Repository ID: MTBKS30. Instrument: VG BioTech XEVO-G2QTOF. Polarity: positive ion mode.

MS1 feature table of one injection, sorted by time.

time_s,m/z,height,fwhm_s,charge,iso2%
221,707.278,3.1e2,4,-,-
221,233.152,3.0e2,6,-,-
221,333.187,2.6e2,4,-,-
221,171.021,2.2e2,2,-,-
221,775.216,2.0e2,3,-,-
221,447.190,1.9e2,4,-,-
221,393.078,1.8e2,4,-,-
221,620.252,1.3e2,11,-,-
221,307.126,6.3e2,7,-,-
221,369.119,3.6e2,3,-,-
221,207.065,2.5e2,7,-,-
221,183.138,2.1e2,15,-,-
221,487.171,1.4e2,4,-,-
221,95.085,1.4e2,11,-,-
222,734.320,8.1e2,4,-,-
222,158.960,6.0e2,29,-,-
222,163.114,3.4e2,9,-,-
222,172.098,2.6e2,3,-,-
222,147.046,1.8e2,4,-,-
222,125.095,2.0e2,13,-,-
222,211.132,1.7e2,4,-,-
222,626.273,1.7e2,9,-,-
223,624.270,4.3e2,7,-,-
223,123.116,3.6e2,6,-,-
223,503.186,3.5e2,6,-,-
223,125.059,2.2e2,14,-,-
223,488.157,2.1e2,2,-,-
223,611.305,1.6e2,15,-,-
223,181.121,4.9e2,8,-,-
223,147.117,2.8e2,7,-,-
223,506.168,2.7e2,8,-,-
223,590.230,1.8e2,5,-,-
223,163.146,1.8e2,9,-,-
224,227.163,5.1e2,10,-,-
224,567.181,3.0e2,4,-,-
224,199.132,1.8e2,6,-,-
224,151.072,1.5e2,6,-,-
226,139.075,3.9e2,8,-,-
226,417.149,3.9e2,7,-,-
226,768.320,3.1e2,8,-,-
